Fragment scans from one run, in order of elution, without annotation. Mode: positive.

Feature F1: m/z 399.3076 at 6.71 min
Big peaks, 30-100%: 399.3092 298.2715. Mid-size peaks, 10-30%: 217.0609. Small peaks, 0-10%: 115.9532 168.1769 149.9815 185.0066 203.0528 97.1000 299.2778 107.0874 170.9936 183.0464 184.8903.

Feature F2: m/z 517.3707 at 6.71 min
Big peaks, 30-100%: 517.3729. Small peaks, 0-10%: 264.2656 90.9762 515.2932 252.2737 160.0103 214.9329 293.1510 193.1206 235.1048 453.3229 121.0520 364.1847 145.0268.

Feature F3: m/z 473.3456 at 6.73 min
Big peaks, 30-100%: 251.0453 307.1092 473.3440 363.1727. Mid-size peaks, 10-30%: 364.1756 213.0582 252.0569 371.2404 306.3296. Small peaks, 0-10%: 191.1602 289.0880 90.9731 404.1956 189.0899.

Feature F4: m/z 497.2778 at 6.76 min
Big peaks, 30-100%: 497.2780 441.2134 184.0718. Mid-size peaks, 10-30%: 104.1056 226.9518 478.3286 442.2236 185.0753 443.2238 184.8891 91.0375 80.9479 220.9728 413.8113.

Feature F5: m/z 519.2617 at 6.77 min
Big peaks, 30-100%: 519.2587 264.2692. Mid-size peaks, 10-30%: 184.0718 265.2678 363.1729 217.1152 266.2778 282.2833 251.0488 517.3181 349.1902 95.0841 185.0760 104.1069.

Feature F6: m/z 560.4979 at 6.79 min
Big peaks, 30-100%: 560.5018. Mid-size peaks, 10-30%: 261.0666 519.2205 184.0729 225.0600 331.1486. Small peaks, 0-10%: 184.8850 223.1084 139.0769 363.2905 539.3426 558.8497 243.1277 493.2206.

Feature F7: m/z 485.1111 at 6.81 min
Big peaks, 30-100%: 485.1148. Mid-size peaks, 10-30%: 437.2672. Small peaks, 0-10%: 117.0947 367.1750 80.9499 391.3327 327.1919 193.0807 305.1432 121.0256 249.1889 381.2790 393.1090 119.0863.

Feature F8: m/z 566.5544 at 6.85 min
Big peaks, 30-100%: 264.2671 265.2717. Mid-size peaks, 10-30%: 282.2797 252.2717 284.2981 548.5320 564.3937. Small peaks, 0-10%: 227.9550 333.2846 278.1472 273.8943 401.8531 306.1673 308.2932.

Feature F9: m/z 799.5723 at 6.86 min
Big peaks, 30-100%: 355.2647 184.0734. Mid-size peaks, 10-30%: 356.2654. Small peaks, 0-10%: 185.0760 727.5242 337.2556 373.2705 86.0950 745.5331 237.8924 246.1497 245.1583 264.2652 709.5185.

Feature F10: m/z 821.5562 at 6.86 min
Big peaks, 30-100%: 184.0728 821.5499. Small peaks, 0-10%: 185.0750 124.9985 638.6060 264.2722 141.0360 231.0630.

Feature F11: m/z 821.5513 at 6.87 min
Big peaks, 30-100%: 184.0735. Mid-size peaks, 10-30%: 821.5524 185.0744. Small peaks, 0-10%: 86.0956 125.0007 642.6060 640.6020.

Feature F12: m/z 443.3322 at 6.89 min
Big peaks, 30-100%: 443.3319. Mid-size peaks, 10-30%: 372.2546 440.3612 215.0749 275.1174 310.1818 203.1051 236.1650 441.3206. Small peaks, 0-10%: 182.8922 199.1107 158.9702 201.0469 299.2674.

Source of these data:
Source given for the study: multiple bacteria species
Acquired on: maXis
Study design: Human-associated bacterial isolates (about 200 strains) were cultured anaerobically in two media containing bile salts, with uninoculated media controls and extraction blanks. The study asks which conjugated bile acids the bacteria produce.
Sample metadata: method: polar C18 reverse phase, positive ESI, maXis Q-ToF; material: bacterial culture; strain: Lachnospiraceae sp. ICM7; extract: methanol; medium: fecal culture medium with bile salts; time: 72 h anaerobic incubation
Data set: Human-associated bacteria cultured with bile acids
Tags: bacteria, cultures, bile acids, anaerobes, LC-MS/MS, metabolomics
